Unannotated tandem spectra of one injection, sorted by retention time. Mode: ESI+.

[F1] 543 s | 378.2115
M/Z;I
361.2110;90
360.3030;100
248.0802;32
157.1552;40
141.0545;33
115.0740;39
111.0822;39
101.0755;33
99.0520;49
97.0229;37

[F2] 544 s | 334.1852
M/Z;I
317.2437;100
316.2456;77
299.2343;26
171.1350;37
169.0258;39
115.1336;26
113.0083;30
111.0848;24
101.0995;26
97.1264;33

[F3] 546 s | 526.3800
M/Z;I
526.3766;32
508.3660;12
507.3637;12
342.3070;1
258.1102;2
186.0775;15
185.0768;32
184.0732;100
105.1100;11
104.1067;40

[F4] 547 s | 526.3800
M/Z;I
508.3020;33
507.5174;100
186.1485;2
185.1465;9

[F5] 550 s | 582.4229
M/Z;I
566.1237;1
565.4109;58
564.4233;7
547.4368;1
526.2381;4
525.2419;1
524.3792;100
523.4070;2
284.1382;1
283.2586;13

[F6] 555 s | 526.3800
M/Z;I
526.3761;30
508.3660;15
343.3105;3
258.1104;2
186.0774;27
185.0766;39
184.0730;100
106.1099;2
105.1098;14
104.1066;44

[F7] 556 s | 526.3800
M/Z;I
509.3068;2
508.4482;100
507.4942;73
506.4976;3
186.0769;5
185.1017;11
184.1057;29

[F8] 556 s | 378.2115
M/Z;I
361.1399;97
360.2402;100
359.3161;38
248.0617;43
157.0930;39
141.1356;40
123.0392;29
115.0397;43
99.0069;70
97.1322;39

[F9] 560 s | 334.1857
M/Z;I
317.2664;100
316.2776;60
215.2368;22
171.1993;25
169.1318;33
157.0571;24
113.0325;21
109.0542;19
101.0872;22
97.0607;33

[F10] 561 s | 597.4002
M/Z;I
580.4048;17
579.6064;9
578.6117;2
565.3973;2
524.3122;4
523.6210;1
467.2535;2
219.9606;1
219.1648;100
203.1837;2

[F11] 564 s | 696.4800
M/Z;I
679.5221;100
678.6618;15
664.5590;50
661.5890;4
638.3561;22
637.3427;6
636.4310;3
566.2257;3
311.2665;4
309.2938;29

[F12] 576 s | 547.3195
M/Z;I
530.3646;30
529.4065;100
528.5088;33
511.5399;14
489.2478;14
488.3122;14
487.3367;41
485.3424;11
417.2833;20
309.2735;10

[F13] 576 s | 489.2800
M/Z;I
480.8092;22
472.3207;42
471.4072;100
470.5465;22
454.3061;12
453.2725;16
445.3303;19
431.2789;28
429.2911;16
401.3417;17

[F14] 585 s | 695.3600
M/Z;I
678.6689;28
677.4608;100
651.5026;19
637.5511;51
635.4653;58
634.6453;18
565.4650;65
507.3676;19
451.2797;23
365.2220;23

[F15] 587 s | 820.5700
M/Z;I
803.6571;1
802.6735;18
788.7761;9
770.6862;28
720.6122;69
716.6080;1
650.5536;100
564.5100;3
496.3745;3
184.0653;76

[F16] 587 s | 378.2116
M/Z;I
361.2764;71
360.3979;100
359.7249;54
248.2575;41
157.0961;32
141.1466;27
115.1152;43
113.0753;32
101.0654;30
97.0465;43

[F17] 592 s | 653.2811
M/Z;I
653.2789;39
597.2181;100
541.1565;53
485.0938;4
409.0627;15
385.1601;4
373.1883;5
369.1815;9
329.0964;15
310.2818;4

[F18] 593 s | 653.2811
M/Z;I
636.5330;8
635.6031;6
634.9877;3
597.3083;100
593.3997;3
541.2228;9
523.2496;2
447.2343;9
373.2611;3
369.2273;32

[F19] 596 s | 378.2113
M/Z;I
361.2163;57
360.2826;100
359.3878;23
318.0873;24
248.1315;26
157.0120;43
141.1564;23
115.0995;41
113.0637;30
99.0567;46

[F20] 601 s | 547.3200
M/Z;I
530.4841;42
529.4796;100
528.5296;34
512.3878;8
511.5154;8
501.4965;8
489.3206;15
487.3512;26
459.3875;11
417.2136;17

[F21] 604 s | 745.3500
M/Z;I
687.2965;100
655.1018;6
631.2343;60
387.1493;7
349.2550;6
284.1013;6
232.1075;6
184.0732;33
154.9350;5
123.0414;13

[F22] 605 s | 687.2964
M/Z;I
687.2964;20
631.2344;100
575.1715;92
519.1091;19
387.1481;80
331.0859;33
275.0233;2
239.0468;4
198.9919;27
147.1168;3

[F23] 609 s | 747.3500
M/Z;I
738.2874;7
730.5630;15
729.6024;33
728.9710;6
703.4404;6
689.3433;100
688.4343;35
687.3959;27
659.4095;5
617.4115;12

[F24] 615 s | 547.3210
M/Z;I
530.3650;36
529.4935;100
528.5771;45
512.3611;10
511.4865;14
489.2802;15
487.2629;24
459.3129;9
433.3099;7
417.2346;15

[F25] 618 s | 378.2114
M/Z;I
361.1931;84
360.2355;100
343.1682;25
248.1989;53
157.1374;36
115.0183;35
113.1334;29
101.0590;25
99.0019;38
97.0299;36

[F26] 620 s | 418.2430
M/Z;I
402.2499;25
401.3532;100
384.2603;9
383.3526;15
373.3884;10
363.2210;19
361.1704;8
359.1646;20
275.2044;13
127.1639;8

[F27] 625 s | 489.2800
M/Z;I
480.8547;34
472.3416;37
471.4227;100
470.4282;28
453.2882;12
445.4210;26
431.1878;13
429.2183;19
401.1396;21
359.2970;11

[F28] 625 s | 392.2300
M/Z;I
375.2070;86
374.3136;100
373.3888;39
357.2695;25
280.1771;33
262.1892;24
157.1464;23
150.0803;24
149.0061;36
113.0393;28

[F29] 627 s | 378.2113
M/Z;I
361.2870;100
360.3093;86
318.1984;31
248.2184;39
157.1064;39
141.1340;45
123.1064;33
115.0533;49
113.0855;45
99.0014;56

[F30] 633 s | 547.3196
M/Z;I
538.1058;7
530.3349;28
529.4186;100
528.5096;34
512.3038;10
511.3819;12
489.4559;7
487.3297;15
459.3542;8
417.3486;9

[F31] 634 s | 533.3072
M/Z;I
524.8885;35
516.3412;21
515.4888;100
514.4949;11
498.3456;7
497.5096;33
487.3910;8
475.5560;8
473.3939;20
403.1891;12

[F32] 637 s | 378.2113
M/Z;I
361.2754;57
360.3419;100
343.2633;21
318.2394;19
248.1238;23
157.1291;24
113.0636;25
111.0214;25
99.0377;47
97.0897;37

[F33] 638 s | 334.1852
M/Z;I
317.2485;100
316.2701;52
299.3682;23
274.2811;13
215.2083;13
171.0294;19
169.1780;21
115.1045;14
99.1207;14
97.0681;26

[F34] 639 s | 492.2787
M/Z;I
475.2683;62
474.4097;100
473.3541;29
456.9940;30
446.3712;11
433.3882;10
432.3699;18
362.2560;21
123.0540;13
113.0945;9

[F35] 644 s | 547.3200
M/Z;I
530.3145;37
529.4219;100
528.4998;34
511.5341;6
503.2932;6
489.3692;12
487.2893;18
459.3191;6
417.1147;15
361.2775;5

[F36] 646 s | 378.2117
M/Z;I
361.2881;100
360.3049;100
359.4062;23
343.2431;35
248.2420;28
141.0739;32
115.1036;38
101.0962;27
99.0711;56
97.1157;32

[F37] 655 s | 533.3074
M/Z;I
524.8427;24
516.3146;17
515.4659;100
514.5919;14
498.3914;8
497.4378;28
475.3689;8
473.3267;15
445.2463;8
403.3583;10

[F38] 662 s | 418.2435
M/Z;I
401.3422;49
401.2872;58
133.0863;62
123.1167;51
123.0804;100
121.1017;44
109.1008;100
107.0847;44
99.0437;48
95.0852;65

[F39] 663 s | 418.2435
M/Z;I
402.2353;30
401.3098;100
383.2841;10
373.3884;8
363.2743;13
361.1168;13
359.2890;19
331.2244;12
275.1291;10
195.1455;13

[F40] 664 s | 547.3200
M/Z;I
530.4279;42
529.5180;100
528.7266;48
511.5091;16
489.3106;13
487.3667;20
485.3401;8
459.4264;8
417.2315;21
309.2602;7

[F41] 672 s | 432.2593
M/Z;I
416.2627;51
415.3477;100
398.2137;8
397.3134;13
387.3776;9
375.2549;8
373.3546;14
321.1573;8
313.3212;12
312.3260;10

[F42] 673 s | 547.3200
M/Z;I
530.3539;23
529.4579;100
528.5324;29
512.3551;8
511.4826;10
503.3846;7
489.3153;11
487.3722;17
459.3069;12
417.2729;14

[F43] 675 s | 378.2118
M/Z;I
361.1893;100
360.2530;94
343.2073;37
318.1060;28
157.1664;61
141.1653;35
115.1503;36
113.0806;33
99.0378;55
97.1089;38

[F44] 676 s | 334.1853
M/Z;I
317.1632;100
316.2531;42
299.2974;25
215.1833;19
171.1414;24
169.0746;25
157.1874;22
149.0150;19
101.1390;23
97.0328;23

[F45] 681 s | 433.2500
M/Z;I
416.2920;93
415.3485;100
414.4735;10
398.3011;9
397.3302;12
387.2141;10
375.2980;14
373.2315;19
345.3400;10
321.0415;17

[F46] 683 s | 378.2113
M/Z;I
361.1660;80
360.3155;100
359.3188;30
343.2034;28
318.2782;30
157.0861;52
115.1532;34
113.0334;29
99.0980;58
97.0641;32

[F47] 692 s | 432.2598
M/Z;I
416.2677;70
415.3508;100
414.4524;12
397.4139;14
387.3180;8
375.2288;13
373.3540;16
345.2736;11
320.9665;14
313.3900;8

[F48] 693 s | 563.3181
M/Z;I
546.3556;19
545.4595;100
544.4774;36
528.2923;11
527.3293;17
505.2759;24
503.3995;27
475.2888;12
463.2824;13
433.2933;21

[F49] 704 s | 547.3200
M/Z;I
530.3709;33
529.4861;100
528.5574;24
512.3824;5
511.4595;12
489.3621;9
487.2714;16
459.4695;7
433.3242;4
417.1552;14

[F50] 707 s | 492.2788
M/Z;I
483.5451;10
475.3503;44
474.5398;100
473.4310;31
457.3726;15
433.4070;9
432.4134;18
362.2704;22
113.0550;9
111.0911;10

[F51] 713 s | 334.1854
M/Z;I
317.2452;100
316.1424;67
274.2148;14
171.1220;24
169.0843;24
149.1378;18
113.0394;26
111.0368;17
101.0948;25
99.1145;17

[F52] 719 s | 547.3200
M/Z;I
538.5558;8
530.3923;34
529.5218;100
528.7328;28
512.3605;12
511.5119;13
489.3448;12
487.4199;16
459.3629;10
417.2803;18

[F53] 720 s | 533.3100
M/Z;I
524.8433;36
516.3330;27
515.4899;100
514.8259;22
497.5735;25
487.5037;9
475.3959;17
473.3087;24
445.3374;11
403.3578;19

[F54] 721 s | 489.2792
M/Z;I
480.8896;30
472.2892;29
471.4189;100
470.5073;15
453.3700;12
429.2927;10
401.2659;10
377.0623;59
335.0618;12
317.1219;30

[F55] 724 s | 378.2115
M/Z;I
361.2757;100
360.3745;75
359.7153;38
318.1393;34
248.1925;38
157.0405;55
115.1272;51
113.1437;33
99.0785;70
97.0839;49

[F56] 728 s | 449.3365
M/Z;I
432.2588;17
431.3415;100
413.3460;14
403.2845;9
391.2679;10
389.2612;23
361.3360;13
349.2900;7
335.2644;10
319.2082;7

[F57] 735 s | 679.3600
M/Z;I
662.5339;72
661.5163;100
633.6282;18
623.4001;26
621.4938;35
619.4493;30
591.3076;17
549.3554;46
505.4778;21
361.2833;21

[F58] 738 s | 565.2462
M/Z;I
565.2464;7
509.1843;6
453.1216;4
279.1140;4
271.2053;4
223.0512;4
184.0731;22
124.9996;4
105.1099;3
104.1067;100

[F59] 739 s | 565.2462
M/Z;I
548.3304;5
547.4048;12
509.1927;100
505.4599;3
453.1483;7
335.1266;19
279.0724;5
271.2055;9
241.1793;4
215.1091;4

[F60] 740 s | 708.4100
M/Z;I
691.5389;100
690.4966;100
673.5577;33
650.3982;32
649.5966;37
648.4611;68
647.6948;40
623.0295;28
619.4623;28
578.4677;87

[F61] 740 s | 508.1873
M/Z;I
491.3268;5
490.3646;11
489.3949;8
459.0970;100
453.2431;3
448.4261;3
447.3496;3
378.1892;2
311.2099;3
237.0561;30

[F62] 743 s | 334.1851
M/Z;I
215.1272;100
169.0856;64
131.0703;36
123.0804;57
115.0747;71
113.0593;60
101.0593;66
99.0437;57
97.0644;70
95.0855;35

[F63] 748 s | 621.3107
M/Z;I
621.3094;100
509.1848;67
453.1223;34
433.1529;24
335.1767;27
279.1142;34
271.2051;45
223.0518;25
215.1425;22
184.0731;35

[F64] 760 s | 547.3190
M/Z;I
538.6877;11
530.3272;44
529.4132;100
528.4667;25
511.4039;14
503.3436;10
489.4463;9
487.3677;13
459.3628;10
417.2475;23

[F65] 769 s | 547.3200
M/Z;I
530.4223;41
529.4729;100
528.6245;37
512.3333;9
511.3761;10
503.1204;9
489.2904;13
487.3393;18
459.4426;11
417.2589;21

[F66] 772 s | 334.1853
M/Z;I
317.1654;100
316.2341;71
274.2897;24
171.2070;28
169.1664;32
115.0457;24
113.1307;30
101.0990;19
99.0196;24
97.1361;27

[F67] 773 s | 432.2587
M/Z;I
416.2595;94
415.3337;100
414.4001;15
398.2961;10
397.2144;15
387.2382;13
377.1371;33
375.3870;11
373.2754;17
320.8914;15

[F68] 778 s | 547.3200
M/Z;I
530.3457;42
529.4943;100
528.5939;38
511.4908;7
503.2068;10
489.2673;18
487.3105;13
473.4132;9
459.2990;11
417.3377;18

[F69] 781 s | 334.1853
M/Z;I
317.2382;100
316.2784;86
299.3079;20
215.2561;20
169.1348;29
167.0970;21
157.1270;17
115.1411;20
101.1282;26
97.1134;29

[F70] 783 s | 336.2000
M/Z;I
319.3088;78
318.2197;100
301.2839;24
300.3083;9
278.3248;7
276.1410;13
222.2040;11
123.1607;19
101.0893;7
97.1326;9

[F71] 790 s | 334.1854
M/Z;I
317.1089;100
316.3099;55
171.0879;29
169.1101;25
149.0841;20
115.0825;22
113.0766;16
101.0186;32
99.1169;15
97.1021;23

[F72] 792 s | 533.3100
M/Z;I
524.9561;55
516.3652;40
515.4427;100
514.4521;15
497.4897;23
489.2499;14
475.4179;13
473.3786;28
445.2207;15
403.4116;17

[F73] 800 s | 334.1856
M/Z;I
317.2308;100
316.2807;73
299.2859;22
170.9875;22
169.1423;26
115.1362;21
113.0446;29
109.1415;24
101.0512;21
97.1160;25

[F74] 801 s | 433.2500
M/Z;I
416.3551;84
415.4201;100
414.4876;9
398.2271;8
397.2677;11
387.4338;10
375.3343;12
373.1889;16
321.0630;15
313.3768;12

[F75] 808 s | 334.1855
M/Z;I
317.2278;100
316.2595;82
171.0504;33
169.0586;32
167.1279;24
157.1368;24
149.0989;25
115.0939;34
113.0938;32
101.1004;45

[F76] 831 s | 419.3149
M/Z;I
419.3207;58
402.3003;14
401.2871;47
363.1828;9
359.1444;9
293.1327;25
275.0760;100
148.9598;12
127.1084;64
71.1022;8

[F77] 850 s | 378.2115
M/Z;I
361.3031;84
359.7746;56
343.2533;41
248.2338;46
157.1443;54
123.0950;50
115.0703;66
113.0400;48
111.0425;42
99.1256;100

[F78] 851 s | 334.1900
M/Z;I
317.2141;100
316.2457;48
299.2774;17
171.1606;20
169.2007;16
149.1617;15
123.0422;14
115.0796;21
113.0270;18
97.1321;29

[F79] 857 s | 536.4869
M/Z;I
527.4758;2
519.3932;44
503.1774;3
501.2599;3
476.3245;3
379.2782;100
273.2025;4
239.0959;39
177.1343;2
133.0688;4

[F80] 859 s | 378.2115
M/Z;I
361.2570;20
360.3308;20
359.3282;9
318.0612;8
157.0109;9
123.0951;9
115.0618;12
114.0769;100
99.0616;17
96.0935;17

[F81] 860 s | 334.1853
M/Z;I
317.1893;100
316.2526;71
299.1572;21
171.1677;28
169.1458;23
157.0949;19
115.0661;22
109.1306;16
101.0222;36
97.1070;21

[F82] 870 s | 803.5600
M/Z;I
722.1595;4
656.0446;3
640.5056;4
419.1572;3
221.1805;19
220.1773;86
219.1742;100
185.0773;4
184.0730;39
123.0422;3

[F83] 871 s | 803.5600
M/Z;I
803.5572;4
786.3246;68
784.9173;8
730.4705;11
729.7150;4
221.1403;19
220.1619;75
219.1438;100
204.1591;3
203.1454;6

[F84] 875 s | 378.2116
M/Z;I
361.2386;78
360.3511;100
318.2448;30
248.1792;30
157.1050;36
123.1333;27
115.0773;31
113.1258;31
111.1460;23
101.1100;30

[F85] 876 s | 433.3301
M/Z;I
433.3266;50
416.2587;38
415.3319;44
307.1585;29
293.1845;30
289.1556;100
275.1604;86
141.1225;93
127.1235;80
99.1279;21

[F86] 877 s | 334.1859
M/Z;I
317.1905;100
316.1570;51
299.3264;20
171.1911;31
149.0025;14
123.1357;15
115.1209;26
113.0867;35
101.1313;27
99.1326;20

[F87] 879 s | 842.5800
M/Z;I
833.8232;53
825.6281;100
824.5900;80
807.5343;44
783.7070;51
782.5982;50
712.5127;37
672.5359;40
624.4755;32
554.3204;52

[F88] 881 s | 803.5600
M/Z;I
624.4404;2
309.2796;2
221.1809;4
220.1776;12
219.1742;17
186.0780;3
185.0769;13
184.0731;100
181.0838;2
123.0415;3

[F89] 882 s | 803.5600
M/Z;I
786.5837;65
785.7428;34
784.7286;7
743.5231;10
730.5255;10
673.4998;14
221.1522;18
220.1592;80
219.1452;100
184.0286;8

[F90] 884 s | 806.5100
M/Z;I
789.7181;16
788.7496;17
787.6808;8
771.5982;9
747.6052;10
746.6092;8
676.2766;12
589.5107;12
588.3904;100
370.2642;48

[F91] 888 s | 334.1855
M/Z;I
317.1696;100
316.2641;57
299.1439;21
171.1706;41
169.1432;25
149.1414;22
115.1343;27
101.1364;34
99.1305;23
96.9961;34

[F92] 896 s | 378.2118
M/Z;I
361.2413;89
360.2959;100
359.4204;31
248.1269;53
157.0411;62
141.1374;34
115.0535;46
113.0317;36
99.0473;85
97.0844;48

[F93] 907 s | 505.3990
M/Z;I
496.6515;10
488.3446;23
487.3981;100
486.5897;13
470.3815;9
469.3984;16
459.4353;12
447.3459;20
445.4034;20
417.3195;11

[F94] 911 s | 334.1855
M/Z;I
317.1566;100
316.1924;70
215.1548;29
171.1600;24
169.1152;30
167.1647;25
157.1034;36
113.0154;25
101.1007;32
99.0690;23

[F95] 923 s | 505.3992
M/Z;I
505.4028;100
496.8811;9
488.3103;30
487.2832;71
469.3971;12
461.3825;10
459.4072;7
447.3174;11
445.2850;13
417.3563;11

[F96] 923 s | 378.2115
M/Z;I
361.1973;57
360.3075;100
343.2568;24
157.1169;44
123.1297;35
115.0381;48
113.0912;23
111.0766;24
99.0886;52
97.0960;37

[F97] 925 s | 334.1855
M/Z;I
317.1819;100
316.2158;88
299.1544;15
274.1031;18
171.1611;28
169.1188;22
157.0029;21
149.1244;18
113.0482;22
99.0302;15

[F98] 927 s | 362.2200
M/Z;I
345.1786;100
344.2774;32
327.2454;7
181.1193;8
157.1465;12
123.0648;11
113.1155;14
101.0932;12
99.0336;22
97.0907;11

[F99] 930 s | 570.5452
M/Z;I
553.4484;54
552.4401;11
535.3951;6
496.5696;14
328.3348;16
272.2974;100
271.3263;7
254.2975;20
225.1852;47
135.0523;8

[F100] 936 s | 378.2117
M/Z;I
361.2460;73
360.3055;100
359.4357;25
318.1387;40
248.1517;30
123.1594;33
115.0776;44
113.0502;27
99.0285;45
97.0636;40

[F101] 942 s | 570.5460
M/Z;I
553.4633;26
552.4351;8
496.5531;14
328.3546;17
272.3057;100
254.3016;21
225.2145;44
207.2324;5
149.1283;7
135.0524;8

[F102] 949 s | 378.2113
M/Z;I
361.2175;100
360.2710;89
318.2298;28
248.2048;33
157.0110;35
141.0037;29
123.1353;34
114.9901;40
113.0725;31
99.0302;61

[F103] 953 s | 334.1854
M/Z;I
317.2272;100
316.2879;74
274.2465;30
215.0742;30
171.1364;23
169.1671;20
113.0618;24
101.0661;27
99.1270;18
97.0982;27

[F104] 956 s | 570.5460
M/Z;I
553.4141;10
514.2988;17
496.5395;13
328.3313;16
272.2882;100
271.2932;7
254.2763;19
225.2036;48
137.1150;5
135.1204;8

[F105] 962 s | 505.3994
M/Z;I
488.3321;35
487.4079;100
486.7460;17
470.3073;14
469.4104;12
447.3614;13
445.4426;18
432.3729;37
428.2678;9
417.2986;14

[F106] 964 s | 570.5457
M/Z;I
553.4954;5
514.5984;4
496.5601;12
328.3325;17
272.3057;100
254.2832;18
225.2144;45
207.1681;4
149.1899;6
135.1093;10

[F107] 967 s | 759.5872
M/Z;I
741.8594;100
701.7267;56
700.6320;82
699.6742;95
635.5893;68
629.4666;76
504.1908;38
503.1949;52
281.0630;41
184.1824;43

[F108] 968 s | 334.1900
M/Z;I
317.2148;100
316.2474;71
274.1914;27
215.2298;30
169.1745;17
149.1760;19
115.1551;36
113.1270;20
109.0518;19
99.1080;14

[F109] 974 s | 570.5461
M/Z;I
553.4520;50
552.6158;14
496.5710;14
371.2976;7
328.3656;19
272.2985;100
271.2549;6
254.3178;16
225.2121;46
135.1119;7

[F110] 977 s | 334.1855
M/Z;I
317.2108;100
316.2142;64
274.1896;16
215.1576;19
171.1046;20
167.0762;14
157.0873;15
115.1427;17
101.0488;22
97.0887;35

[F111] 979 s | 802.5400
M/Z;I
784.8213;3
743.6212;100
742.8304;6
652.6559;2
637.5603;3
636.5469;3
619.5817;17
608.6336;2
607.5491;2
184.0808;5

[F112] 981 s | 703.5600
M/Z;I
685.6497;5
684.6305;11
186.0530;4
185.0626;20
184.0562;100

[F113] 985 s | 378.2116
M/Z;I
361.1786;78
360.2964;100
157.1624;36
141.0502;34
123.0793;33
115.1344;37
113.0619;32
111.0963;33
99.0596;45
97.0413;34

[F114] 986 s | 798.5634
M/Z;I
781.5692;6
740.5429;9
739.5482;6
738.5584;5
680.5841;7
650.5728;5
613.6240;11
503.2839;9
444.2971;5
184.0231;100

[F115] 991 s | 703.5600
M/Z;I
686.6245;1
685.7643;12
684.6660;7
186.0818;8
185.0683;23
184.0334;100

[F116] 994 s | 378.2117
M/Z;I
361.2864;73
360.2840;100
318.2668;27
248.0786;30
157.1100;39
141.1781;22
115.0275;47
113.0581;43
99.0576;46
97.0940;30

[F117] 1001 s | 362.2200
M/Z;I
345.1642;100
344.2287;40
327.2579;13
302.1465;9
299.1618;8
157.1164;18
123.1047;9
113.1107;20
99.0489;24
97.0833;16

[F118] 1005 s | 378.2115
M/Z;I
361.2863;82
360.3221;100
359.3556;42
318.1709;29
248.1182;32
157.1573;42
123.1078;28
115.1367;41
99.0922;54
97.1308;33

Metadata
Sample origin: Homo sapiens
Mass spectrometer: LTQ Velos ETD
Sample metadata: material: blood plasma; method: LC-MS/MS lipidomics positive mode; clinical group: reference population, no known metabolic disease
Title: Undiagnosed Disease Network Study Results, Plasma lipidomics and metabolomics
